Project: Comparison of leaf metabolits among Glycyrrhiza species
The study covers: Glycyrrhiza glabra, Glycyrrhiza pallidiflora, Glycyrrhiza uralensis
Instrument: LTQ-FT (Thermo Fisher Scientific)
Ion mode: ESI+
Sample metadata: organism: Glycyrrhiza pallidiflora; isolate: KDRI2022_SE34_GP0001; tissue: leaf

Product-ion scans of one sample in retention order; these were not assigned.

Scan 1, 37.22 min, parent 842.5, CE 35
825.6, 69
824.4, 903
823.5, 281
822.5, 181
820.1, 62
818.6, 130
801.5, 62
798.4, 889
797.4, 65
796.7, 68
780.3, 104
769.0, 72
756.4, 97
755.7, 62
754.3, 197
751.3, 79
720.4, 62
708.8, 70
697.0, 63
695.9, 65
680.6, 137
679.8, 123
662.3, 196
661.4, 84
646.5, 58
616.3, 138
594.4, 120
593.3, 105
578.4, 60
576.3, 999
575.3, 192
573.1, 71
547.1, 180
534.3, 76
532.3, 159
299.3, 145

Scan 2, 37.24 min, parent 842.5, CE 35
825.6, 53
824.4, 656
823.6, 237
822.3, 46
811.4, 53
810.2, 63
801.8, 70
798.2, 943
794.3, 41
782.2, 55
781.6, 41
780.5, 130
773.4, 47
756.2, 120
754.4, 250
751.9, 49
735.5, 48
703.6, 79
696.1, 56
680.4, 161
679.4, 72
666.3, 83
662.4, 119
661.3, 130
645.3, 41
615.5, 42
594.4, 112
593.2, 57
578.5, 50
576.4, 999
575.3, 310
547.1, 108
532.4, 140
491.4, 51
490.5, 63
299.3, 107

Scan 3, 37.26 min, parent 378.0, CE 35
310.0, 999

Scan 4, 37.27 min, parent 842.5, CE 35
825.6, 77
824.5, 565
823.7, 539
822.4, 122
819.4, 43
810.4, 77
809.5, 77
806.3, 114
798.4, 999
797.5, 175
780.5, 65
766.1, 42
756.5, 83
754.4, 392
721.4, 57
708.2, 46
694.5, 97
691.5, 47
680.2, 193
679.3, 87
666.4, 105
665.6, 68
662.4, 105
661.2, 110
646.3, 42
576.3, 613
575.3, 219
573.2, 42
550.4, 68
547.0, 78
545.3, 47
532.4, 106
531.6, 55
480.3, 49
469.5, 61
299.1, 63

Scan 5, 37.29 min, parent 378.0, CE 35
310.0, 999

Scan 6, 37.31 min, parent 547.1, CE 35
299.1, 999

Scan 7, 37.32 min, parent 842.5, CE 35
825.2, 211
824.2, 926
822.4, 117
820.8, 52
814.9, 61
812.7, 46
810.8, 101
810.0, 51
806.2, 148
802.2, 72
801.5, 66
799.4, 52
798.3, 999
797.6, 177
780.5, 90
779.5, 51
756.4, 105
754.3, 208
712.3, 64
708.3, 94
703.1, 50
680.3, 118
679.3, 80
666.5, 177
665.5, 119
662.5, 50
627.1, 60
594.3, 128
593.5, 45
576.4, 661
575.2, 239
566.7, 45
550.0, 47
547.1, 46
532.4, 94
299.0, 88

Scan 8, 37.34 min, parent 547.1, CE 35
299.1, 999

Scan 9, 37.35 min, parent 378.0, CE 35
310.0, 999

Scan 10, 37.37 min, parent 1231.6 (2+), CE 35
1213.5, 879
1212.3, 165
1201.2, 137
1199.6, 88
1187.4, 999
1186.3, 236
1169.5, 282
1161.6, 101
1127.2, 94
1107.9, 96
1069.7, 108
1069.1, 250
1059.8, 136
1057.1, 93
1055.5, 103
1051.6, 222
1047.2, 87
1031.8, 105
1009.0, 95
1005.1, 116
991.1, 110
981.2, 102
969.4, 118
965.8, 196
897.6, 108
875.2, 91
819.5, 87
817.6, 102
791.1, 101
783.4, 208
759.2, 105
715.6, 144
621.2, 134
526.1, 126
505.5, 143
437.3, 152

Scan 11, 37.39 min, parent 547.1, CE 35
299.2, 999

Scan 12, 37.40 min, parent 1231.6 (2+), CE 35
1213.5, 708
1199.6, 999
1187.7, 432
1185.7, 164
1171.3, 501
1102.4, 138
1095.6, 530
1085.1, 567
1077.7, 241
1069.7, 653
1055.7, 284
1051.7, 238
1025.6, 244
1020.4, 198
997.8, 240
985.3, 246
983.3, 373
981.2, 148
959.3, 687
950.4, 196
949.5, 499
923.5, 534
901.3, 208
897.5, 326
894.5, 187
885.3, 164
875.4, 359
860.5, 370
799.6, 163
749.3, 270
689.6, 917
589.4, 211
575.5, 243
557.5, 677
455.3, 135
396.3, 304

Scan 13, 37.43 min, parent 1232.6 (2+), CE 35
1214.7, 145
1213.3, 120
1202.3, 146
1200.4, 228
1196.0, 100
1188.6, 999
1187.7, 504
1115.5, 135
1085.4, 287
1070.6, 164
1069.5, 362
1005.3, 205
1003.6, 118
993.7, 192
964.5, 120
962.5, 179
937.5, 149
935.7, 138
923.2, 419
863.2, 118
843.6, 150
807.1, 108
798.7, 140
779.3, 98
761.0, 125
747.1, 110
743.1, 93
729.2, 85
725.4, 154
607.4, 118
574.6, 120
511.6, 237
490.3, 131
487.1, 156
421.7, 117
405.2, 92

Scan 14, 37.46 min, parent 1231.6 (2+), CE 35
1213.4, 699
1202.0, 458
1195.4, 374
1187.5, 999
1169.7, 206
1150.3, 229
1145.2, 223
1130.3, 290
1077.3, 134
1069.8, 226
1068.4, 215
1053.7, 279
1037.5, 202
1033.5, 184
1005.3, 283
987.6, 179
973.9, 296
968.8, 174
964.4, 361
945.6, 598
943.8, 350
938.4, 229
937.6, 187
932.2, 239
929.3, 240
905.8, 168
903.4, 319
864.3, 342
811.5, 213
770.2, 177
753.2, 267
735.3, 298
649.4, 258
605.0, 195
601.3, 400
439.3, 163

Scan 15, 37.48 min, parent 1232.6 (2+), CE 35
1390.2, 139
1214.8, 322
1214.1, 787
1201.2, 160
1200.2, 498
1196.6, 270
1188.4, 999
1187.6, 295
1185.6, 223
1099.2, 222
1085.4, 208
1073.6, 136
1070.3, 604
1056.5, 149
1055.7, 257
1052.3, 230
1010.5, 146
984.8, 211
983.3, 265
965.4, 281
956.6, 258
930.6, 234
878.3, 173
871.7, 136
847.1, 163
811.3, 204
801.3, 255
800.2, 325
777.3, 175
775.4, 136
760.4, 342
725.3, 369
581.5, 163
550.3, 159
423.2, 340
388.5, 138

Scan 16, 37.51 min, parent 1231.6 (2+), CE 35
1213.4, 409
1201.5, 272
1198.9, 58
1194.7, 81
1187.5, 999
1183.1, 65
1169.3, 121
1145.5, 79
1093.7, 87
1085.4, 54
1071.8, 55
1070.5, 87
1069.4, 86
1065.5, 59
1055.6, 160
1051.7, 161
1048.9, 63
1046.8, 51
1039.5, 60
1037.3, 76
1017.8, 212
991.2, 54
965.4, 132
944.4, 100
925.6, 67
893.4, 72
864.4, 71
855.4, 66
844.4, 85
835.5, 55
797.3, 63
743.5, 60
735.6, 87
671.0, 89
667.4, 89
507.2, 63

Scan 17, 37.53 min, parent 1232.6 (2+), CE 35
1270.0, 108
1213.9, 283
1200.4, 224
1188.3, 999
1187.4, 464
1170.6, 183
1144.6, 94
1124.8, 98
1084.7, 186
1070.6, 380
1069.3, 148
1068.4, 158
1066.5, 192
1055.6, 104
1029.5, 90
1012.5, 112
1006.6, 93
966.6, 104
965.9, 185
940.2, 120
923.0, 231
913.9, 202
884.2, 106
864.3, 213
805.8, 109
798.5, 97
784.7, 90
719.4, 127
716.7, 94
657.4, 156
605.5, 103
581.2, 110
551.2, 93
550.3, 181
527.1, 106
442.3, 154

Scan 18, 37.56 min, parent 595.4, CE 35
580.4, 203
578.4, 65
577.2, 663
568.3, 63
565.3, 128
563.2, 87
559.2, 416
553.3, 231
541.6, 107
535.4, 347
533.7, 196
513.4, 999
510.3, 65
509.3, 175
491.3, 112
475.2, 92
456.2, 85
455.3, 102
437.5, 77
433.2, 101
422.2, 99
401.4, 63
397.3, 144
385.3, 102
383.3, 134
369.3, 130
367.1, 64
363.5, 109
349.4, 147
340.2, 127
329.3, 78
305.3, 78
303.1, 80
283.1, 132
265.0, 70
241.1, 195

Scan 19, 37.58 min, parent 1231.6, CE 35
1222.0, 61
1213.4, 460
1195.5, 116
1187.5, 999
1185.0, 65
1173.4, 56
1145.6, 66
1143.5, 76
1129.9, 119
1125.7, 58
1118.4, 194
1084.6, 92
1083.3, 60
1069.3, 476
1007.4, 58
967.5, 63
965.3, 143
922.5, 58
921.5, 82
920.6, 138
871.2, 116
869.3, 65
827.1, 56
823.6, 53
807.5, 66
783.6, 49
697.8, 93
687.2, 51
605.3, 62
601.4, 119
597.1, 55
563.5, 82
551.1, 74
473.3, 100
423.2, 51
416.9, 69

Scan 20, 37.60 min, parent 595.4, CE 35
580.2, 83
578.1, 83
577.3, 999
576.7, 171
571.0, 168
567.3, 73
565.1, 170
563.3, 111
559.2, 425
553.4, 155
551.2, 376
539.2, 65
536.5, 84
535.3, 647
534.2, 117
523.2, 75
513.4, 350
509.4, 137
483.5, 66
475.0, 82
453.2, 124
440.6, 67
434.3, 206
433.1, 65
403.3, 110
397.3, 222
393.2, 64
382.7, 175
375.2, 81
349.1, 227
331.3, 135
329.0, 94
307.2, 167
283.2, 359
241.2, 378
207.2, 103

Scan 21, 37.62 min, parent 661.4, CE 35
644.3, 120
643.4, 780
638.0, 41
633.5, 57
631.6, 251
630.9, 51
629.2, 356
625.4, 85
617.4, 839
615.7, 64
611.1, 46
607.5, 47
601.5, 119
600.7, 59
599.3, 190
585.5, 47
581.4, 55
575.3, 73
547.1, 41
542.4, 42
538.5, 63
513.9, 67
505.9, 42
501.2, 41
500.3, 130
499.2, 999
497.3, 53
479.8, 55
464.2, 49
449.2, 73
435.3, 59
431.2, 49
426.8, 61
413.3, 63
365.5, 43
317.1, 80

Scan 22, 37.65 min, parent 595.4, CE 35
578.5, 229
577.4, 999
570.2, 184
567.3, 247
565.2, 132
559.2, 718
553.5, 274
551.3, 240
542.2, 97
541.2, 198
536.4, 381
535.3, 816
523.3, 100
513.4, 356
509.4, 155
493.4, 169
463.4, 270
459.1, 106
449.3, 163
434.3, 275
433.3, 267
429.2, 99
417.3, 146
393.6, 104
383.1, 139
372.2, 176
349.2, 175
347.2, 224
331.1, 108
307.1, 126
287.1, 137
283.2, 345
265.2, 241
253.1, 112
241.2, 584
181.1, 99

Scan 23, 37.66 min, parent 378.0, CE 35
310.0, 999

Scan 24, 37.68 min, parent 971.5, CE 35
953.5, 301
939.3, 49
927.4, 999
926.7, 79
925.3, 56
909.3, 66
885.4, 72
883.5, 139
835.2, 174
809.4, 95
808.7, 32
806.8, 41
795.3, 35
765.3, 48
747.3, 53
723.5, 106
705.2, 99
689.2, 47
664.3, 33
663.3, 234
655.2, 40
637.2, 36
627.3, 123

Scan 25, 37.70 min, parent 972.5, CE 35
954.3, 133
953.4, 215
928.4, 254
927.4, 546
910.4, 50
885.5, 39
836.4, 51
835.2, 58
826.0, 50
825.0, 999
809.2, 158
795.0, 85
791.7, 35
790.9, 61
747.5, 61
724.3, 84
706.4, 51
664.3, 60
663.1, 160
662.5, 105
645.3, 182
644.7, 382
643.5, 34
637.2, 40
633.2, 105
632.6, 65
628.5, 47
627.3, 727
609.4, 155
527.0, 43
486.7, 101
470.3, 39
469.2, 739
451.2, 404
439.3, 65
411.2, 65

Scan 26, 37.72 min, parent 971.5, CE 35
953.3, 256
927.3, 999
925.1, 33
909.5, 58
883.5, 100
881.5, 63
853.4, 39
841.3, 35
835.1, 185
817.3, 34
810.4, 47
809.3, 60
807.3, 52
795.5, 31
781.3, 31
765.5, 31
747.6, 97
723.4, 78
705.4, 84
681.5, 37
679.3, 60
664.4, 89
663.2, 140
627.4, 140
614.7, 41
479.2, 32
465.4, 38

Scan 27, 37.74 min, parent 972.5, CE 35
954.4, 40
953.3, 60
928.4, 95
927.3, 123
825.1, 999
808.8, 98
790.8, 66
663.1, 58
662.5, 42
645.0, 483
644.4, 94
633.0, 158
627.2, 517
609.3, 88
486.5, 46
469.2, 540
451.2, 453
439.3, 50
433.3, 59
411.4, 37

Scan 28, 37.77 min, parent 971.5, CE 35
954.0, 55
953.3, 245
935.4, 37
927.4, 999
909.6, 40
883.4, 47
851.3, 63
835.4, 182
825.1, 39
809.5, 238
802.7, 32
795.6, 86
747.4, 334
731.7, 45
705.5, 44
690.9, 32
663.3, 96
661.5, 36
655.5, 52
645.4, 38
627.4, 268
612.2, 57
530.7, 37
451.0, 36
439.2, 34

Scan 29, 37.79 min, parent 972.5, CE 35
953.4, 43
928.5, 77
927.4, 119
825.1, 999
809.0, 106
790.9, 70
663.0, 101
662.3, 42
644.9, 574
633.0, 154
627.2, 608
626.6, 41
609.3, 111
487.0, 36
469.2, 560
451.3, 416
439.3, 54
433.4, 47
411.3, 45

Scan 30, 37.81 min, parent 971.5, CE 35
953.4, 293
949.7, 53
939.4, 34
927.3, 999
909.3, 60
885.3, 166
883.3, 108
869.7, 38
867.7, 49
841.1, 59
835.4, 36
809.5, 227
799.4, 88
791.2, 99
760.9, 44
757.6, 50
747.4, 246
745.4, 34
733.3, 33
731.8, 41
723.5, 69
721.2, 38
687.5, 62
686.5, 41
685.0, 77
681.3, 98
663.3, 187
629.2, 62
627.4, 474
621.5, 33
615.3, 83
613.2, 30
585.5, 33
575.6, 53
573.2, 32
555.4, 31

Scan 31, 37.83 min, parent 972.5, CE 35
954.4, 77
953.5, 91
928.4, 196
927.5, 302
926.8, 47
909.3, 36
886.5, 43
885.6, 30
884.6, 76
883.4, 80
835.3, 33
826.2, 99
825.1, 999
809.3, 79
808.5, 63
794.9, 43
791.1, 39
747.4, 159
663.6, 34
662.9, 111
645.8, 40
644.9, 502
633.0, 161
628.2, 72
627.1, 559
609.4, 60
487.1, 47
469.3, 512
452.3, 38
451.3, 334
439.2, 51
433.3, 52
411.1, 51

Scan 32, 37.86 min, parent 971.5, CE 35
953.3, 645
952.2, 101
941.3, 60
939.1, 123
937.8, 60
927.5, 999
926.5, 277
924.9, 53
909.3, 158
885.5, 108
884.6, 73
883.5, 204
882.5, 70
839.5, 53
835.3, 51
834.5, 122
833.5, 88
825.1, 124
809.4, 124
808.7, 89
791.2, 66
790.2, 104
757.3, 64
747.4, 335
723.4, 60
722.3, 58
705.5, 66
663.4, 120
645.2, 101
627.4, 411
626.8, 57
615.3, 79
567.2, 53
469.4, 96
457.4, 64
451.3, 129

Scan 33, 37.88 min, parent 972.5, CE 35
955.7, 132
954.5, 460
953.5, 339
939.9, 150
935.7, 82
928.6, 999
927.6, 268
926.8, 169
911.2, 71
910.4, 92
885.8, 123
884.6, 217
883.5, 74
866.3, 68
836.1, 150
825.8, 125
824.9, 71
810.3, 212
809.3, 175
806.9, 70
799.4, 74
796.4, 74
795.0, 66
792.2, 76
791.2, 72
775.1, 63
748.4, 147
747.4, 356
705.5, 92
664.2, 69
663.4, 75
633.4, 78
628.3, 345
627.3, 509
545.1, 66
527.1, 72

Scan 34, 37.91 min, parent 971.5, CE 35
953.4, 405
952.4, 227
939.2, 137
938.3, 65
927.4, 999
926.4, 357
925.7, 85
923.4, 47
909.5, 77
885.4, 98
884.5, 107
883.4, 279
882.2, 74
867.4, 44
835.3, 213
834.2, 84
827.3, 44
825.1, 78
823.6, 41
809.3, 217
790.2, 46
776.3, 42
747.3, 383
723.3, 82
721.3, 47
707.5, 46
663.2, 87
661.4, 53
644.8, 84
627.2, 397
585.2, 48
558.7, 45
469.2, 70
457.0, 58
451.4, 44
439.1, 60

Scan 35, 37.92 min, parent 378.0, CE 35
310.0, 999

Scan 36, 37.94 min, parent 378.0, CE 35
310.0, 999

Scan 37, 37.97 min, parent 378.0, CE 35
310.0, 999

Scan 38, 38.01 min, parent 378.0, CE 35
310.0, 999

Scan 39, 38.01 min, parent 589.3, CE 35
574.2, 48
571.1, 120
561.3, 34
553.3, 38
547.3, 136
546.4, 41
545.4, 999
544.7, 145
543.1, 64
529.2, 116
527.4, 39
507.3, 159
503.2, 124
501.4, 39
486.9, 39
469.2, 84
426.8, 32
413.1, 31
341.4, 37

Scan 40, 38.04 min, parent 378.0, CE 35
310.0, 999
